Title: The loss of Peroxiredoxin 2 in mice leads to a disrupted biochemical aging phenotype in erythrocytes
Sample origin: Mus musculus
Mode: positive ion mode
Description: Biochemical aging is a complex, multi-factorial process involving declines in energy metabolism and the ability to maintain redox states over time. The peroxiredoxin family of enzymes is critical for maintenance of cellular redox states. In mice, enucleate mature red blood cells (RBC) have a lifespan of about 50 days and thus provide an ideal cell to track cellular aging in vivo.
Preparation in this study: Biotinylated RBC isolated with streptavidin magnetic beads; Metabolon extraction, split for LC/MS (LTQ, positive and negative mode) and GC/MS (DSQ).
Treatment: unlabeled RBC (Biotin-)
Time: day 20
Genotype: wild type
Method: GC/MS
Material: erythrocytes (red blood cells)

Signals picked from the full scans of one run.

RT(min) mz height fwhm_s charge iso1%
4.37 191.2 4.5e6 1 - -
4.37 190.2 3.6e6 1 - -
4.37 66.1 2.8e6 1 - -
4.37 146.2 2.4e6 2 - -
4.37 133.1 1.5e6 1 1 15
4.37 59.1 1.5e6 1 1 11
4.37 88.1 1.2e6 1 1 12
4.37 131.1 1.1e6 1 - -
4.37 192.2 1.1e6 1 - -
4.37 219.1 9.4e5 1 - -
4.37 58.1 8.0e5 1 - -
4.37 55.1 7.3e5 1 - -
4.37 115.0 7.1e5 1 - -
4.37 115.8 6.5e5 2 - -
4.37 189.2 5.7e5 1 - -
4.37 193.1 5.7e5 1 1 18
4.37 71.1 5.4e5 1 - -
4.37 101.0 5.2e5 1 - -
4.37 102.0 4.7e5 1 - -
4.37 61.1 4.7e5 1 1 8
4.37 132.2 4.3e5 1 - -
4.37 67.0 4.2e5 1 1 10
4.37 103.0 3.8e5 1 1 9
4.37 52.1 3.8e5 1 - -
4.37 188.2 3.7e5 1 - -
4.37 87.0 3.6e5 1 - -
4.37 72.1 2.2e6 1 - -
4.37 116.1 1.6e6 2 - -
4.37 145.9 1.6e6 1 - -
4.37 145.0 5.8e5 2 - -
4.43 221.1 7.2e5 1 - -
4.43 72.5 4.4e5 1 - -
4.47 100.0 3.8e5 2 - -
4.47 73.0 1.2e7 1 1 8
4.47 147.1 3.0e6 2 1 12
4.47 103.1 2.5e6 1 1 10
4.47 192.1 1.8e6 1 1 17
4.47 77.0 1.3e6 2 1 8
4.47 72.1 1.1e6 2 - -
4.47 272.1 5.0e5 1 1 26
4.47 242.1 4.8e5 1 1 21
4.47 188.2 4.6e5 2 - -
4.47 56.1 3.5e5 2 - -
4.47 191.2 3.3e5 1 - -
4.48 146.1 3.5e5 1 - -
4.62 147.1 1.8e6 1 1 19
4.64 72.5 4.7e5 3 - -
4.70 143.1 2.3e6 1 1 17
4.70 75.1 1.0e6 1 - -
4.70 188.2 7.3e5 1 1 13
4.70 70.0 5.6e5 1 - -
4.74 83.2 1.4e6 2 - -
4.74 118.8 3.8e5 2 - -
4.75 72.1 2.2e7 2 - -
4.75 196.2 1.0e6 2 - -
4.75 126.1 8.3e5 1 - -
4.75 169.1 7.0e5 2 - -
4.75 60.1 6.7e5 1 - -
4.75 50.3 5.2e5 2 - -
4.75 146.7 4.8e5 1 - -
4.75 241.2 4.0e5 1 1 18
4.75 96.1 3.9e5 2 - -
4.75 86.1 2.1e8 1 1 9
4.75 73.0 1.4e8 1 1 8
4.75 85.0 5.0e7 2 - -
4.75 198.1 4.5e7 1 1 12
4.75 77.0 3.7e7 2 1 12
4.75 58.1 2.7e7 1 - -
4.75 56.1 2.2e7 1 - -
4.75 70.1 1.5e7 1 - -
4.75 57.1 1.5e7 1 - -
4.75 127.1 8.7e6 2 1 11
4.75 120.0 8.0e6 1 1 13
4.75 69.0 6.2e6 1 - -
4.75 130.1 6.1e6 1 1 17
4.75 71.1 6.0e6 1 - -
4.75 170.0 4.9e6 1 1 11
4.75 76.1 4.7e6 1 - -
4.75 255.1 4.3e6 1 1 15
4.75 59.1 3.7e6 1 - -
4.75 55.1 3.0e6 1 - -
4.75 113.1 2.9e6 1 1 11
4.75 54.1 2.3e6 1 - -
4.75 143.1 2.0e6 1 - -
4.75 63.0 1.9e6 1 - -
4.75 99.1 1.6e6 1 - -
4.75 270.2 1.6e6 2 1 18
4.75 119.3 1.5e6 1 - -
4.75 83.1 1.4e6 1 - -
4.75 149.1 1.3e6 1 1 15
4.75 100.1 1.2e6 1 - -
4.75 107.0 1.1e6 1 - -
4.75 68.1 9.7e5 1 - -
4.75 195.2 9.7e5 2 - -
4.75 97.1 9.3e5 1 - -
4.75 81.1 8.5e5 1 - -
4.75 104.0 8.3e5 1 - -
4.75 269.2 7.3e5 1 - -
4.75 61.1 5.9e5 2 - -
4.75 135.1 5.8e5 1 1 16
4.75 53.1 5.3e5 1 - -
4.75 82.2 5.2e5 2 - -
4.75 118.1 5.2e5 2 - -
4.75 112.2 5.0e5 1 - -
4.75 144.2 4.9e5 1 - -
4.75 62.1 4.6e5 2 - -
4.75 145.1 4.2e5 2 - -
4.75 90.0 4.2e5 1 - -
4.75 111.1 4.1e5 1 - -
4.75 98.2 4.0e5 1 - -
4.75 185.2 3.9e5 1 - -
4.75 194.1 3.7e5 1 - -
4.75 64.1 3.3e5 2 - -
4.75 197.1 3.2e6 2 - -
4.75 51.0 5.5e5 2 - -
4.75 254.2 4.7e5 1 - -
4.77 116.1 1.0e7 1 1 11
4.77 147.1 2.3e6 1 1 15
4.77 115.1 7.5e5 2 - -
4.77 190.1 6.9e5 1 1 19
4.79 170.1 5.6e5 1 1 16
4.86 75.0 1.4e6 1 - -
4.86 67.1 1.1e6 1 1 11
4.86 55.1 1.1e6 1 - -
4.86 82.1 9.5e5 1 - -
4.86 81.1 5.5e5 1 - -
4.86 59.1 4.8e5 1 - -
4.87 83.1 3.7e5 1 - -
4.90 143.1 2.0e6 1 1 15
4.90 70.1 4.3e5 1 - -
4.90 195.1 1.7e6 1 1 10
4.90 56.1 4.0e5 2 - -
4.90 69.0 4.1e5 2 - -
4.90 167.1 3.8e5 1 1 4
4.93 73.0 5.2e6 1 1 9
4.93 102.1 5.0e6 1 1 14
4.93 147.1 2.5e6 2 1 16
4.93 72.0 3.9e5 2 - -
4.93 204.2 3.5e5 1 - -
4.93 176.2 3.4e5 1 - -
5.02 72.2 3.3e5 3 - -
5.02 73.0 2.7e6 3 - -
5.02 188.3 5.2e5 1 - -
5.02 130.2 4.6e5 1 - -
5.04 355.1 3.3e5 1 - -
5.04 267.1 3.9e5 1 - -
5.09 116.1 4.3e5 1 - -
5.09 100.1 3.9e5 1 - -
5.09 158.2 8.2e5 2 1 20
5.10 86.1 1.8e6 1 1 4
5.13 72.2 3.7e5 3 - -
5.13 191.1 5.2e5 1 - -
5.31 84.1 3.8e5 1 - -
5.32 91.1 3.3e6 1 - -
5.32 148.1 9.9e5 1 1 18
5.33 92.1 1.9e6 1 1 10
5.33 65.0 3.8e5 1 - -
5.39 241.1 4.0e5 1 1 16
5.42 72.1 6.1e5 2 - -
5.42 336.1 5.3e5 1 1 23
5.43 73.0 6.3e6 1 1 10
5.43 221.1 2.2e6 1 1 23
5.43 225.1 6.5e5 1 - -
5.43 151.1 4.0e5 1 1 13
5.43 248.1 7.9e5 1 1 29
5.46 71.1 3.4e5 2 - -
5.46 126.1 5.7e5 2 1 12
5.47 58.1 3.7e5 1 - -
5.57 221.1 3.8e6 1 1 23
5.57 225.1 1.9e6 1 1 26
5.57 248.1 1.1e6 1 1 22
5.57 207.1 9.1e5 2 1 18
5.57 205.1 4.0e5 1 - -
5.57 71.6 3.6e5 1 - -
5.57 191.1 3.5e5 1 - -
5.57 224.1 3.5e5 1 - -
5.57 73.0 6.4e6 1 1 8
5.57 77.1 5.8e5 1 - -
5.57 72.1 4.6e5 2 - -
5.63 73.0 6.7e6 2 1 11
5.63 198.1 2.8e6 1 1 19
5.63 77.0 7.2e5 2 - -
5.64 147.1 2.9e6 1 1 18
5.64 174.1 7.1e5 1 1 12
5.64 192.2 5.1e5 2 1 23
5.64 103.1 6.1e5 1 1 11
5.64 151.1 6.0e5 1 - -
5.65 146.5 5.7e5 2 - -
5.70 100.2 4.3e5 1 1 7
5.80 211.0 7.2e5 1 1 19
5.82 174.2 3.1e6 1 1 17
5.82 73.0 2.9e6 1 1 10
5.82 173.2 4.0e5 2 - -
5.96 98.1 5.6e5 1 - -
5.98 189.2 1.4e6 1 1 22
5.98 171.1 5.7e5 1 1 18
5.98 146.2 4.3e5 2 - -
5.98 188.4 3.6e5 1 - -
5.99 147.1 2.6e6 2 1 16
5.99 74.1 4.3e5 2 - -
5.99 75.1 4.0e5 2 - -
5.99 72.3 3.9e5 2 - -
6.13 100.2 9.2e5 1 1 10
6.14 170.2 4.9e5 1 1 13
6.19 296.6 3.7e6 2 - -
6.19 295.8 1.7e6 2 - -
6.19 90.4 5.0e5 2 - -
6.19 120.2 3.3e5 2 - -
6.20 299.0 1.4e8 1 1 23
6.20 314.1 1.5e7 1 1 26
6.20 283.1 7.3e6 1 1 25
6.20 211.1 7.1e6 1 1 17
6.20 207.1 7.1e6 1 - -
6.20 193.0 5.0e6 1 1 21
6.20 191.0 4.6e6 1 - -
6.20 225.1 3.4e6 1 1 21
6.20 92.1 2.5e6 1 1 12
6.20 131.1 2.1e6 1 - -
6.20 209.1 1.5e6 1 - -
6.20 181.0 1.4e6 2 1 22
6.20 295.4 1.1e6 2 - -
6.20 269.1 8.8e5 2 1 23
6.20 162.2 8.7e5 2 - -
6.20 151.1 8.2e5 1 1 15
6.20 190.1 7.4e5 2 - -
6.20 294.1 6.8e5 2 - -
6.20 179.0 6.5e5 2 - -
6.20 311.7 6.2e5 1 - -
6.20 312.5 5.9e5 2 - -
6.20 146.2 5.9e5 1 - -
6.20 183.0 4.9e5 2 1 21
6.20 267.1 4.6e5 2 - -
6.20 123.0 4.0e5 1 - -
6.20 163.1 4.0e5 1 - -
6.20 292.3 4.0e5 2 - -
6.20 167.0 3.9e5 2 1 20
6.20 104.1 3.8e5 1 - -
6.20 223.1 3.8e5 1 - -
6.20 120.1 3.6e5 2 - -
6.20 56.1 3.4e5 1 - -
6.20 73.0 5.2e7 1 1 9
6.20 133.0 1.0e7 1 1 15
6.20 297.6 7.4e6 1 - -
6.20 147.1 5.4e6 1 1 15
6.20 91.1 3.9e6 1 - -
6.20 313.2 2.1e6 1 - -
6.20 59.1 2.0e6 1 1 11
6.20 208.1 1.9e6 1 - -
6.20 205.1 1.8e6 2 - -
6.20 115.0 1.7e6 1 1 16
6.20 189.1 1.6e6 1 - -
6.20 77.0 1.5e6 1 - -
6.20 119.0 1.5e6 1 - -
6.20 192.1 1.5e6 1 - -
6.20 210.1 1.3e6 1 - -
6.20 206.2 1.3e6 1 - -
6.20 117.0 1.1e6 2 - -
6.20 137.0 1.1e6 1 1 12
6.20 71.7 1.0e6 2 - -
6.20 121.0 1.0e6 1 - -
6.20 71.0 9.5e5 1 - -
6.20 103.0 9.5e5 2 - -
6.20 221.1 9.4e5 1 - -
6.20 105.0 8.9e5 1 - -
6.20 294.7 7.8e5 2 - -
6.20 312.2 7.2e5 2 - -
6.20 282.0 7.1e5 2 - -
6.20 132.0 6.8e5 2 - -
6.20 165.0 6.7e5 1 - -
6.20 177.0 6.7e5 1 - -
6.20 58.1 5.3e5 1 - -
6.20 293.3 5.2e5 2 - -
6.20 57.0 4.9e5 1 - -
6.20 65.1 4.9e5 1 - -
6.20 224.1 3.9e5 2 - -
6.20 188.2 3.7e5 2 - -
6.20 222.1 3.6e5 1 - -
6.20 89.0 3.5e5 1 - -
6.20 204.2 3.5e5 2 - -
6.20 253.1 3.3e5 2 - -
6.20 291.7 3.3e5 2 - -
6.23 127.1 7.6e5 1 - -
6.23 70.1 5.8e5 1 - -
6.23 69.0 3.7e5 1 - -
6.23 170.2 4.3e5 1 1 20
6.33 189.2 3.9e5 1 1 16
6.42 73.0 1.9e6 2 1 12
6.43 142.1 2.8e6 1 1 15
6.44 72.3 4.3e5 1 - -
6.46 112.1 1.8e6 1 1 9
6.46 56.1 8.4e5 1 - -
6.46 98.1 8.4e5 1 1 10
6.46 224.2 7.6e5 1 1 9
6.46 69.1 4.3e5 1 - -
6.46 111.4 4.3e5 1 - -
6.46 68.1 3.5e5 1 - -
6.46 341.2 3.8e5 1 - -
6.50 174.2 6.8e5 1 - -
6.54 125.2 6.3e5 2 - -
6.54 73.0 3.2e6 2 1 8
6.54 282.2 1.5e6 1 1 22
6.54 147.1 9.1e5 2 - -
6.54 213.2 8.5e5 1 1 20
6.54 124.9 7.6e5 2 1 16
6.54 267.2 7.1e5 1 1 19
6.54 69.1 6.0e5 1 - -
6.54 97.1 6.0e5 1 - -
6.54 77.0 5.6e5 2 - -
6.54 72.1 5.0e5 2 - -
6.54 56.1 4.8e5 2 - -
6.54 140.1 4.7e5 1 1 18
6.54 98.1 3.7e5 1 1 12
6.71 207.1 1.3e6 1 1 20
6.75 207.1 2.1e6 3 1 21
6.76 73.0 3.5e6 3 1 9
6.76 295.2 4.1e5 1 1 31
6.77 72.3 6.4e5 1 - -
6.91 73.0 4.0e6 1 1 11
6.91 204.2 3.8e6 1 1 14
6.91 218.1 2.3e6 1 1 17
6.91 147.1 1.0e6 1 - -
6.91 100.1 4.3e5 1 - -
6.91 188.1 3.8e5 1 - -
6.92 72.1 3.3e5 2 - -
6.92 241.1 2.0e6 1 1 23
6.92 256.2 4.0e5 1 1 24
7.04 216.2 3.7e5 1 1 17
7.04 72.1 3.6e5 2 - -
7.10 112.1 8.9e5 1 1 7
7.10 96.1 3.8e5 2 1 11
7.11 73.0 2.2e6 2 1 10
7.11 218.2 1.1e6 1 - -
7.11 219.2 8.1e5 1 - -
7.11 117.1 5.7e5 1 - -
7.12 291.2 3.6e5 1 - -
7.12 86.0 3.3e5 1 1 13
7.25 282.2 3.7e5 1 1 23
7.25 73.1 9.1e5 2 - -
7.41 126.2 1.2e6 1 1 9
7.75 72.1 3.6e5 1 - -
7.82 147.1 1.2e6 1 1 15
7.82 151.1 3.7e5 1 1 15
7.83 91.1 3.8e6 1 - -
7.83 92.1 3.7e6 1 1 8
7.83 190.3 8.8e5 1 - -
7.83 57.1 4.5e5 1 - -
7.83 105.1 3.5e5 1 - -
7.83 65.1 3.3e5 1 - -
7.84 73.0 2.1e6 1 1 11
7.84 281.2 8.0e5 2 1 24
7.89 73.0 2.0e6 1 1 8
7.89 147.1 1.0e6 1 1 19
8.08 196.2 7.5e6 1 1 16
8.08 73.0 4.0e6 1 1 6
8.08 195.2 5.6e5 1 - -
8.08 270.2 3.4e5 1 - -
8.08 77.1 4.6e5 1 - -
8.08 194.3 3.3e5 2 - -
8.12 73.0 4.4e6 1 1 9
8.12 232.1 3.5e6 1 1 18
8.12 218.2 9.0e5 1 1 26
8.12 100.1 5.9e5 1 1 11
8.12 231.3 3.9e5 1 - -
8.12 202.1 3.9e5 1 1 23
8.15 155.1 3.6e5 2 - -
8.15 156.1 4.3e6 1 1 12
8.15 73.1 3.0e6 1 - -
8.15 147.1 1.1e6 2 1 17
8.15 258.2 3.6e5 2 1 23
8.15 72.1 3.4e5 2 - -
8.39 73.1 5.9e5 2 - -
8.80 142.1 7.2e5 1 1 15
8.80 70.1 3.8e5 1 - -
8.83 73.0 2.9e6 2 1 12
8.83 246.2 2.5e6 1 - -
8.83 128.1 1.0e6 1 - -
8.83 147.1 9.8e5 2 1 18
8.83 247.2 7.4e5 1 - -
8.83 156.2 4.8e5 1 - -
9.30 92.1 2.8e6 1 1 10
9.30 91.1 2.5e6 1 - -
9.30 218.3 7.5e5 1 1 17
9.35 221.2 4.3e5 1 1 22
9.36 73.0 4.7e6 1 1 8
9.36 277.3 3.4e6 1 1 26
9.36 292.3 1.2e6 1 1 22
9.36 57.1 7.0e5 1 1 8
9.47 73.1 4.8e5 6 - -
9.47 260.3 4.1e5 1 1 26
9.57 227.2 2.2e6 1 1 21
9.57 147.1 2.0e6 1 1 18
9.57 128.1 5.9e5 1 1 17
9.57 216.2 3.9e5 1 - -
9.57 72.0 3.6e5 1 - -
9.57 188.2 3.3e5 1 - -
9.57 73.0 4.5e6 1 1 9
9.57 203.2 1.5e6 1 1 18
9.57 156.1 4.9e5 1 - -
9.57 317.2 4.8e5 1 - -
9.57 126.1 3.8e5 1 1 10
